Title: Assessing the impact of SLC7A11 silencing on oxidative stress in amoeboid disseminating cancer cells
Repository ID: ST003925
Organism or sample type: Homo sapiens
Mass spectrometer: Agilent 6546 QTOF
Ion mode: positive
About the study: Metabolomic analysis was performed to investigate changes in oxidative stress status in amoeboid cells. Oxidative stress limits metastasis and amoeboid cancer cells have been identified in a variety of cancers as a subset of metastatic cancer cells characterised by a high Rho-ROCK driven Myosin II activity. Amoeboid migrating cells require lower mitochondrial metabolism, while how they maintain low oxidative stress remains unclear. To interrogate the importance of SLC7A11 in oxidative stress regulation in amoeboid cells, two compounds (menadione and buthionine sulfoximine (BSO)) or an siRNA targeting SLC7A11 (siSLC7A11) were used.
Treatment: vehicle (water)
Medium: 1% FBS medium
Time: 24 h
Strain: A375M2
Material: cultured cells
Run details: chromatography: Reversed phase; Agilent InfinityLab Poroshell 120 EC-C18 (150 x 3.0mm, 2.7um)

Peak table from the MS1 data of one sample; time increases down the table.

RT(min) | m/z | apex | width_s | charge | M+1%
11.17 | 751.386 | 6.1e3 | 8 | 2 | 86
11.19 | 762.935 | 1.9e4 | 12 | 2 | 78
11.19 | 182.189 | 9.5e3 | 5 | - | -
11.19 | 809.934 | 8.4e3 | 6 | 2 | 66
11.19 | 516.780 | 6.6e3 | 4 | - | -
11.19 | 558.291 | 6.2e3 | 5 | - | -
11.21 | 517.938 | 3.3e4 | 6 | 3 | 75
11.21 | 103.955 | 2.0e4 | 30 | - | -
11.21 | 516.284 | 1.6e4 | 6 | 3 | 79
11.21 | 567.294 | 1.1e4 | 6 | - | -
11.21 | 510.611 | 9.4e3 | 8 | 3 | 71
11.21 | 857.458 | 9.3e3 | 7 | 1 | 53
11.24 | 532.613 | 2.6e4 | 6 | 3 | 71
11.24 | 533.303 | 1.5e4 | 6 | - | -
11.24 | 784.948 | 1.1e4 | 14 | 2 | 93
11.24 | 530.962 | 1.0e4 | 13 | 3 | 82
11.24 | 529.310 | 6.2e3 | 11 | 3 | 54
11.26 | 787.425 | 2.5e4 | 7 | 2 | 80
11.26 | 537.937 | 6.4e3 | 5 | - | -
11.29 | 547.288 | 1.6e4 | 13 | 3 | 87
11.29 | 809.439 | 1.3e4 | 13 | 2 | 92
11.29 | 545.636 | 1.1e4 | 8 | 3 | 103
11.29 | 806.962 | 7.3e3 | 10 | 2 | 83
11.29 | 396.884 | 5.6e3 | 43 | - | -
11.31 | 196.916 | 7.4e3 | 32 | - | -
11.31 | 320.851 | 5.9e3 | 31 | - | -
11.32 | 304.152 | 1.3e4 | 5 | - | -
11.32 | 831.449 | 8.5e3 | 14 | 2 | 102
11.32 | 281.174 | 7.0e3 | 4 | - | -
11.32 | 611.321 | 6.1e3 | 5 | - | -
11.34 | 560.309 | 1.1e4 | 7 | 3 | 57
11.34 | 561.964 | 1.0e4 | 13 | 3 | 108
11.34 | 831.452 | 7.9e3 | 7 | 2 | 110
11.34 | 828.970 | 5.9e3 | 11 | - | -
11.36 | 304.210 | 2.1e4 | 6 | - | -
11.36 | 318.140 | 1.6e4 | 5 | - | -
11.36 | 576.972 | 8.5e3 | 11 | - | -
11.36 | 576.639 | 8.3e3 | 13 | 3 | 72
11.37 | 574.987 | 7.2e3 | 5 | 3 | 81
11.39 | 853.461 | 6.7e3 | 12 | - | -
11.39 | 271.150 | 6.5e3 | 12 | - | -
11.39 | 264.897 | 6.2e3 | 59 | - | -
11.42 | 174.057 | 3.1e4 | 6 | - | -
11.42 | 160.042 | 3.1e4 | 5 | - | -
11.42 | 331.107 | 2.8e4 | 6 | 1 | 22
11.42 | 375.096 | 2.2e4 | 5 | 1 | 22
11.42 | 128.052 | 1.7e4 | 6 | - | -
11.42 | 263.120 | 9.6e3 | 6 | - | -
11.42 | 177.101 | 8.9e3 | 5 | - | -
11.42 | 114.036 | 7.5e3 | 5 | - | -
11.42 | 253.129 | 6.8e3 | 5 | - | -
11.42 | 217.063 | 6.7e3 | 6 | - | -
11.47 | 360.200 | 1.2e4 | 4 | - | -
11.47 | 317.192 | 5.8e3 | 17 | - | -
11.49 | 146.059 | 3.5e4 | 5 | - | -
11.49 | 118.064 | 3.1e4 | 5 | - | -
11.49 | 130.064 | 2.6e4 | 5 | - | -
11.49 | 158.083 | 2.6e4 | 5 | - | -
11.49 | 144.080 | 2.5e4 | 5 | - | -
11.49 | 143.072 | 2.3e4 | 5 | - | -
11.49 | 115.053 | 2.1e4 | 5 | - | -
11.49 | 170.059 | 1.2e4 | 5 | - | -
11.49 | 117.056 | 1.2e4 | 4 | - | -
11.49 | 105.953 | 1.0e4 | 28 | - | -
11.49 | 142.064 | 9.8e3 | 4 | - | -
11.49 | 374.107 | 8.6e3 | 4 | - | -
11.49 | 544.051 | 8.0e3 | 5 | - | -
11.49 | 110.008 | 7.3e3 | 115 | - | -
11.51 | 313.118 | 1.7e4 | 7 | 1 | 23
11.51 | 199.070 | 6.1e3 | 4 | - | -
11.52 | 375.039 | 1.3e4 | 8 | - | -
11.52 | 126.127 | 1.1e4 | 45 | - | -
11.52 | 377.037 | 7.0e3 | 9 | - | -
11.52 | 134.099 | 6.1e3 | 125 | - | -
11.59 | 158.968 | 6.1e3 | 52 | - | -
11.62 | 332.125 | 3.6e4 | 6 | 1 | 15
11.62 | 287.068 | 3.1e4 | 6 | 1 | 12
11.62 | 155.080 | 2.9e4 | 6 | - | -
11.62 | 235.073 | 2.5e4 | 5 | - | -
11.62 | 169.096 | 1.5e4 | 5 | - | -
11.62 | 218.047 | 1.5e4 | 6 | - | -
11.62 | 574.029 | 1.5e4 | 4 | - | -
11.62 | 596.011 | 7.4e3 | 4 | - | -
11.62 | 580.044 | 6.9e3 | 4 | - | -
11.62 | 229.140 | 5.9e3 | 13 | - | -
11.64 | 321.129 | 1.0e4 | 7 | - | -
11.64 | 445.361 | 1.0e4 | 5 | - | -
11.66 | 295.069 | 6.4e3 | 5 | - | -
11.67 | 143.072 | 3.3e4 | 5 | - | -
11.67 | 115.053 | 2.9e4 | 5 | - | -
11.67 | 170.059 | 1.7e4 | 5 | - | -
11.67 | 199.070 | 1.4e4 | 5 | - | -
11.67 | 544.052 | 1.2e4 | 5 | - | -
11.67 | 329.154 | 8.8e3 | 8 | - | -
11.67 | 566.032 | 7.3e3 | 5 | - | -
11.67 | 217.132 | 5.8e3 | 4 | - | -
11.67 | 667.015 | 5.5e3 | 4 | - | -
11.69 | 505.041 | 3.5e4 | 6 | - | -
11.69 | 104.049 | 3.4e4 | 5 | - | -
11.69 | 263.137 | 2.8e4 | 5 | 1 | 15
11.69 | 368.097 | 2.7e4 | 5 | - | -
11.69 | 146.095 | 2.6e4 | 6 | - | -
11.69 | 107.048 | 1.9e4 | 5 | - | -
11.69 | 142.064 | 1.5e4 | 5 | - | -
11.69 | 491.053 | 1.4e4 | 5 | - | -
11.69 | 129.069 | 1.3e4 | 5 | - | -
11.69 | 105.044 | 1.3e4 | 5 | - | -
11.69 | 329.079 | 1.3e4 | 6 | - | -
11.69 | 527.022 | 1.3e4 | 6 | - | -
11.69 | 172.074 | 1.3e4 | 5 | - | -
11.69 | 213.072 | 1.2e4 | 4 | - | -
11.69 | 192.101 | 9.9e3 | 5 | - | -
11.69 | 203.116 | 9.6e3 | 4 | - | -
11.69 | 549.005 | 7.8e3 | 6 | - | -
11.69 | 681.004 | 7.8e3 | 4 | - | -
11.69 | 359.106 | 7.7e3 | 5 | - | -
11.69 | 143.080 | 7.5e3 | 4 | - | -
11.69 | 105.069 | 7.5e3 | 5 | - | -
11.69 | 489.065 | 7.4e3 | 4 | - | -
11.69 | 102.045 | 7.3e3 | 4 | - | -
11.69 | 128.061 | 6.9e3 | 4 | - | -
11.69 | 702.987 | 6.9e3 | 4 | - | -
11.69 | 315.082 | 6.5e3 | 4 | - | -
11.69 | 157.075 | 6.4e3 | 4 | - | -
11.69 | 117.069 | 6.3e3 | 5 | - | -
11.69 | 533.038 | 6.2e3 | 4 | - | -
11.69 | 397.066 | 5.9e3 | 4 | - | -
11.71 | 131.048 | 1.9e4 | 5 | - | -
11.71 | 149.059 | 1.1e4 | 5 | - | -
11.79 | 247.104 | 3.2e4 | 5 | - | -
11.79 | 314.126 | 1.1e4 | 4 | - | -
11.79 | 443.188 | 8.2e3 | 4 | - | -
11.86 | 200.142 | 2.3e4 | 5 | - | -
11.87 | 345.187 | 8.5e3 | 10 | - | -
11.89 | 339.204 | 1.2e4 | 5 | - | -
11.97 | 239.087 | 1.3e4 | 6 | - | -
11.99 | 387.102 | 2.0e4 | 5 | - | -
11.99 | 405.112 | 1.6e4 | 5 | - | -
11.99 | 134.070 | 1.3e4 | 5 | - | -
11.99 | 305.218 | 9.1e3 | 4 | - | -
11.99 | 228.067 | 8.3e3 | 4 | - | -
11.99 | 1201.631 | 7.4e3 | 8 | 2 | 104
11.99 | 922.002 | 5.9e3 | 34 | - | -
12.01 | 324.049 | 3.1e4 | 5 | - | -
12.01 | 1120.323 | 1.5e4 | 6 | - | -
12.01 | 1120.194 | 1.3e4 | 6 | - | -
12.01 | 1120.394 | 1.2e4 | 6 | - | -
12.01 | 1200.206 | 1.2e4 | 8 | - | -
12.01 | 1121.859 | 1.0e4 | 8 | - | -
12.01 | 1123.188 | 1.0e4 | 8 | - | -
12.01 | 1121.727 | 9.8e3 | 9 | - | -
12.01 | 1051.739 | 9.5e3 | 7 | - | -
12.01 | 1123.058 | 9.0e3 | 6 | - | -
12.01 | 1203.200 | 8.9e3 | 8 | - | -
12.01 | 1051.681 | 8.5e3 | 9 | - | -
12.01 | 1201.773 | 8.4e3 | 8 | - | -
12.01 | 1050.122 | 8.4e3 | 6 | 2 | 79
12.01 | 1051.806 | 8.2e3 | 6 | - | -
12.01 | 1050.432 | 8.1e3 | 4 | - | -
12.01 | 1294.064 | 7.9e3 | 8 | - | -
12.01 | 1120.592 | 7.8e3 | 6 | 1 | 111
12.01 | 1292.377 | 7.6e3 | 5 | - | -
12.01 | 1292.441 | 7.2e3 | 7 | - | -
12.01 | 1292.686 | 7.0e3 | 9 | - | -
12.01 | 1123.122 | 7.0e3 | 7 | - | -
12.01 | 1122.061 | 6.9e3 | 7 | - | -
12.01 | 1400.410 | 6.8e3 | 9 | - | -
12.01 | 1050.305 | 6.6e3 | 8 | - | -
12.01 | 1050.495 | 6.6e3 | 8 | 1 | 96
12.01 | 988.465 | 6.5e3 | 4 | - | -
12.01 | 1053.184 | 5.7e3 | 5 | - | -
12.02 | 1121.789 | 1.5e4 | 6 | - | -
12.02 | 1120.528 | 1.3e4 | 7 | - | -
12.02 | 1120.260 | 1.2e4 | 7 | - | -
12.02 | 1201.845 | 1.2e4 | 9 | - | -
12.02 | 1120.461 | 1.2e4 | 8 | - | -
12.02 | 1121.662 | 1.1e4 | 8 | - | -
12.02 | 1203.489 | 1.0e4 | 6 | - | -
12.02 | 1200.277 | 1.0e4 | 9 | - | -
12.02 | 1121.925 | 1.0e4 | 8 | - | -
12.02 | 1050.370 | 9.9e3 | 5 | - | -
12.02 | 1209.136 | 9.6e3 | 9 | - | -
12.02 | 1050.241 | 9.3e3 | 6 | - | -
12.02 | 1203.347 | 9.0e3 | 4 | - | -
12.02 | 1200.137 | 8.7e3 | 9 | - | -
12.02 | 1123.389 | 8.6e3 | 6 | - | -
12.02 | 1201.993 | 8.5e3 | 8 | - | -
12.02 | 1203.419 | 8.3e3 | 5 | - | -
12.02 | 1120.660 | 8.2e3 | 8 | - | -
12.02 | 1123.258 | 7.9e3 | 7 | - | -
12.02 | 1051.616 | 7.9e3 | 10 | - | -
12.02 | 1122.988 | 7.8e3 | 10 | - | -
12.02 | 1201.921 | 7.7e3 | 6 | - | -
12.02 | 1292.459 | 7.5e3 | 4 | - | -
12.02 | 1215.769 | 7.4e3 | 7 | - | -
12.02 | 1123.326 | 7.3e3 | 6 | - | -
12.02 | 1200.065 | 7.0e3 | 6 | - | -
12.02 | 1051.557 | 6.8e3 | 5 | - | -
12.02 | 1053.303 | 6.8e3 | 7 | - | -
12.02 | 1294.137 | 6.7e3 | 10 | - | -
12.02 | 1051.863 | 6.5e3 | 8 | 1 | 89
12.02 | 988.580 | 6.1e3 | 7 | - | -
12.02 | 1294.153 | 5.8e3 | 5 | - | -
12.02 | 1199.992 | 5.6e3 | 8 | 2 | 164
12.04 | 1201.560 | 1.0e4 | 6 | 2 | 79
12.04 | 1201.705 | 1.0e4 | 10 | - | -
12.04 | 1292.525 | 1.0e4 | 8 | - | -
12.04 | 1058.188 | 7.9e3 | 5 | - | -
12.04 | 1124.594 | 7.4e3 | 8 | - | -
12.04 | 1123.453 | 6.9e3 | 4 | - | -
12.04 | 1131.589 | 6.7e3 | 6 | - | -
12.04 | 1052.989 | 6.5e3 | 6 | - | -
12.04 | 1292.759 | 6.3e3 | 6 | - | -
12.06 | 162.126 | 3.1e4 | 5 | - | -
12.06 | 244.155 | 2.3e4 | 5 | - | -
12.06 | 1129.999 | 1.1e4 | 7 | - | -
12.06 | 345.186 | 1.1e4 | 6 | - | -
12.06 | 1128.526 | 1.1e4 | 8 | - | -
12.06 | 1058.245 | 8.1e3 | 5 | - | -
12.06 | 1130.260 | 7.7e3 | 7 | - | -
12.06 | 1130.065 | 7.3e3 | 9 | - | -
12.06 | 1208.999 | 6.1e3 | 6 | - | -
12.06 | 1131.531 | 6.1e3 | 10 | - | -
12.06 | 1302.218 | 6.0e3 | 5 | - | -
12.06 | 1211.134 | 5.7e3 | 6 | - | -
12.07 | 335.209 | 1.3e4 | 4 | - | -
12.07 | 1210.853 | 1.1e4 | 5 | - | -
12.07 | 1209.279 | 8.4e3 | 11 | - | -
12.07 | 1209.422 | 8.1e3 | 9 | - | -
12.07 | 1130.325 | 7.7e3 | 4 | - | -
12.07 | 1200.424 | 7.6e3 | 7 | - | -
12.07 | 1128.598 | 7.5e3 | 9 | - | -
12.07 | 269.134 | 6.8e3 | 11 | - | -
12.07 | 1210.564 | 6.7e3 | 7 | - | -
12.07 | 1059.558 | 6.3e3 | 4 | - | -
12.07 | 1059.812 | 5.9e3 | 5 | - | -
12.07 | 1210.701 | 5.9e3 | 6 | - | -
12.07 | 1128.926 | 5.5e3 | 7 | - | -
12.09 | 1128.800 | 1.1e4 | 6 | - | -
12.09 | 1130.129 | 9.4e3 | 8 | - | -
12.09 | 1209.209 | 7.5e3 | 10 | - | -
12.09 | 1210.713 | 6.9e3 | 5 | - | -
12.09 | 1058.119 | 6.5e3 | 6 | - | -
12.09 | 1301.991 | 6.1e3 | 5 | - | -
12.09 | 1210.775 | 6.0e3 | 5 | - | -
12.09 | 1209.070 | 5.8e3 | 8 | - | -
12.11 | 1210.632 | 6.9e3 | 9 | - | -
12.11 | 1212.352 | 6.5e3 | 7 | - | -
12.12 | 279.118 | 6.8e3 | 8 | - | -
12.14 | 195.111 | 1.7e4 | 5 | - | -
12.14 | 277.113 | 9.5e3 | 4 | - | -
12.17 | 130.064 | 3.7e4 | 6 | - | -
12.17 | 104.048 | 3.6e4 | 5 | - | -
12.17 | 146.095 | 2.8e4 | 6 | - | -
12.17 | 117.056 | 2.7e4 | 4 | - | -
12.17 | 505.041 | 1.8e4 | 5 | - | -
12.17 | 263.137 | 1.7e4 | 5 | - | -
12.17 | 129.069 | 1.6e4 | 4 | - | -
12.17 | 329.081 | 1.5e4 | 5 | - | -
12.17 | 372.150 | 1.5e4 | 4 | - | -
12.17 | 625.218 | 1.5e4 | 4 | - | -
12.17 | 172.074 | 1.4e4 | 5 | - | -
12.17 | 574.281 | 1.3e4 | 4 | - | -
12.17 | 131.048 | 1.2e4 | 5 | - | -
12.17 | 107.048 | 1.1e4 | 5 | - | -
12.17 | 144.079 | 9.4e3 | 4 | - | -
12.17 | 527.021 | 8.5e3 | 5 | - | -
12.17 | 105.044 | 8.4e3 | 5 | - | -
12.17 | 104.056 | 7.8e3 | 4 | - | -
12.17 | 102.046 | 7.7e3 | 4 | - | -
12.17 | 491.052 | 6.2e3 | 4 | - | -
12.17 | 128.061 | 6.2e3 | 5 | - | -
12.19 | 389.211 | 8.5e3 | 4 | - | -
12.19 | 217.132 | 6.8e3 | 5 | - | -
12.26 | 185.114 | 6.0e3 | 4 | - | -
12.31 | 257.134 | 6.9e3 | 6 | - | -
12.31 | 433.238 | 5.9e3 | 4 | - | -
12.32 | 331.206 | 2.7e4 | 12 | 1 | 21
12.37 | 349.180 | 5.6e3 | 27 | - | -
12.39 | 992.989 | 8.0e3 | 8 | - | -
12.39 | 916.693 | 6.7e3 | 6 | - | -
12.39 | 1022.997 | 5.5e3 | 12 | - | -
12.41 | 1023.079 | 8.1e3 | 12 | - | -
12.41 | 876.994 | 6.9e3 | 12 | - | -
12.41 | 916.606 | 6.8e3 | 4 | - | -
12.41 | 992.744 | 6.7e3 | 8 | - | -
12.41 | 1082.716 | 6.2e3 | 9 | - | -
12.42 | 944.533 | 7.4e3 | 9 | - | -
12.42 | 992.826 | 6.8e3 | 17 | - | -
12.42 | 944.306 | 6.6e3 | 6 | - | -
12.42 | 926.227 | 6.6e3 | 9 | - | -
12.42 | 927.683 | 6.2e3 | 7 | - | -
12.42 | 877.066 | 6.1e3 | 10 | - | -
12.42 | 934.760 | 5.8e3 | 14 | - | -
12.42 | 1115.909 | 5.7e3 | 6 | - | -
12.42 | 1082.806 | 5.7e3 | 7 | - | -
12.42 | 1022.913 | 5.6e3 | 12 | 2 | 73
12.42 | 944.468 | 5.6e3 | 9 | - | -
12.44 | 377.215 | 1.3e4 | 4 | - | -
12.44 | 1003.159 | 1.0e4 | 9 | - | -
12.44 | 1003.245 | 9.4e3 | 15 | - | -
12.44 | 1094.273 | 8.6e3 | 4 | - | -
12.44 | 860.066 | 7.1e3 | 8 | - | -
12.44 | 992.658 | 7.0e3 | 10 | - | -
12.44 | 343.169 | 6.9e3 | 11 | - | -
12.44 | 921.996 | 6.0e3 | 4 | - | -
12.44 | 926.313 | 6.0e3 | 5 | - | -
12.44 | 1096.266 | 5.8e3 | 8 | - | -
12.44 | 934.837 | 5.6e3 | 11 | - | -
12.46 | 925.922 | 9.9e3 | 8 | - | -
12.46 | 1002.996 | 7.8e3 | 7 | 3 | 105
12.46 | 859.926 | 7.4e3 | 6 | - | -
12.46 | 1003.415 | 7.2e3 | 7 | - | -
12.46 | 1003.261 | 6.4e3 | 7 | - | -
12.46 | 1094.539 | 6.4e3 | 6 | - | -
12.46 | 1094.356 | 6.2e3 | 8 | - | -
12.46 | 1022.896 | 6.0e3 | 6 | - | -
12.46 | 992.903 | 5.8e3 | 10 | - | -
12.47 | 1094.261 | 8.8e3 | 8 | - | -
12.47 | 1003.077 | 8.6e3 | 13 | - | -
12.47 | 926.148 | 8.1e3 | 12 | - | -
12.47 | 1094.278 | 7.0e3 | 7 | - | -
12.47 | 926.073 | 6.9e3 | 7 | - | -
12.47 | 381.140 | 6.7e3 | 6 | - | -
12.47 | 1094.450 | 6.2e3 | 8 | - | -
12.47 | 860.141 | 5.6e3 | 6 | - | -
12.49 | 482.268 | 2.0e4 | 4 | - | -
12.49 | 460.286 | 1.5e4 | 5 | - | -
12.49 | 1013.584 | 8.3e3 | 11 | - | -
12.49 | 935.611 | 6.9e3 | 15 | - | -
12.49 | 1094.172 | 5.8e3 | 7 | - | -
12.49 | 927.766 | 5.7e3 | 6 | - | -
12.49 | 1026.574 | 5.5e3 | 11 | - | -
12.51 | 926.161 | 6.8e3 | 7 | - | -
12.51 | 1013.494 | 6.6e3 | 4 | 3 | 107
12.51 | 1105.544 | 6.6e3 | 12 | - | -
12.51 | 1003.090 | 6.1e3 | 6 | - | -
12.51 | 1004.997 | 6.1e3 | 7 | - | -
12.51 | 375.113 | 5.7e3 | 4 | - | -
12.51 | 927.846 | 5.6e3 | 9 | - | -
12.52 | 925.995 | 6.5e3 | 9 | - | -
12.52 | 1105.733 | 6.2e3 | 5 | - | -
12.54 | 294.182 | 3.3e4 | 4 | - | -
12.54 | 322.177 | 1.8e4 | 4 | - | -
12.54 | 176.142 | 1.8e4 | 4 | - | -
12.54 | 885.928 | 5.6e3 | 6 | - | -
12.56 | 372.150 | 3.0e4 | 6 | - | -
12.56 | 350.167 | 1.2e4 | 4 | - | -
12.56 | 1013.505 | 9.8e3 | 7 | - | -
12.56 | 1299.530 | 7.9e3 | 7 | - | -
12.56 | 1280.778 | 6.7e3 | 7 | - | -
12.56 | 1140.255 | 6.3e3 | 9 | 3 | 124
12.56 | 868.859 | 6.3e3 | 5 | - | -
12.56 | 1013.672 | 5.6e3 | 12 | 3 | 94
12.56 | 1040.227 | 5.5e3 | 8 | - | -
12.57 | 443.186 | 3.2e4 | 6 | 1 | 24
12.57 | 929.761 | 1.6e4 | 11 | - | -
12.57 | 1460.335 | 1.5e4 | 13 | - | -
12.57 | 387.195 | 1.3e4 | 4 | - | -
12.57 | 1040.135 | 8.7e3 | 8 | - | -
12.57 | 1042.130 | 8.6e3 | 14 | 2 | 73
12.57 | 1040.334 | 8.2e3 | 16 | - | -
12.57 | 1278.534 | 7.5e3 | 13 | - | -
12.57 | 1025.133 | 7.0e3 | 10 | - | -
12.57 | 931.845 | 6.9e3 | 7 | - | -
12.57 | 945.669 | 6.4e3 | 8 | - | -
12.57 | 1282.533 | 6.3e3 | 10 | - | -
12.57 | 1282.907 | 6.2e3 | 6 | - | -
12.57 | 1022.563 | 6.1e3 | 5 | - | -
12.57 | 1024.336 | 6.1e3 | 12 | 2 | 170
12.57 | 933.485 | 6.0e3 | 8 | - | -
12.57 | 1158.137 | 5.7e3 | 17 | - | -
12.57 | 1282.789 | 5.7e3 | 12 | 2 | 115
12.57 | 1485.481 | 5.6e3 | 15 | - | -
12.59 | 1277.917 | 2.8e4 | 13 | - | -
12.59 | 1022.435 | 2.8e4 | 14 | - | -
12.59 | 243.277 | 2.7e4 | 6 | - | -
12.59 | 1022.537 | 2.2e4 | 11 | - | -
12.59 | 1135.704 | 1.9e4 | 14 | 3 | 152
12.59 | 929.671 | 1.7e4 | 12 | - | -
12.59 | 929.495 | 1.7e4 | 8 | - | -
12.59 | 1277.538 | 1.6e4 | 15 | 2 | 141
12.59 | 1138.369 | 1.6e4 | 10 | - | -
12.59 | 1024.829 | 1.5e4 | 9 | - | -
12.59 | 929.769 | 1.4e4 | 13 | - | -
12.59 | 929.947 | 1.4e4 | 6 | - | -
12.59 | 1138.262 | 1.4e4 | 8 | - | -
12.59 | 1022.236 | 1.3e4 | 15 | 2 | 150
12.59 | 1460.480 | 1.2e4 | 15 | - | -
12.59 | 1138.592 | 1.2e4 | 15 | - | -
12.59 | 1299.787 | 1.2e4 | 12 | - | -
12.59 | 1460.464 | 1.2e4 | 8 | - | -
12.59 | 929.579 | 1.2e4 | 12 | - | -
12.59 | 1024.534 | 1.1e4 | 13 | - | -
12.59 | 1155.363 | 1.1e4 | 9 | - | -
12.59 | 1138.147 | 1.0e4 | 15 | 3 | 159
12.59 | 1026.734 | 9.2e3 | 18 | - | -
12.59 | 931.855 | 8.8e3 | 9 | - | -
12.59 | 1280.663 | 8.7e3 | 17 | - | -
12.59 | 931.486 | 8.5e3 | 9 | - | -
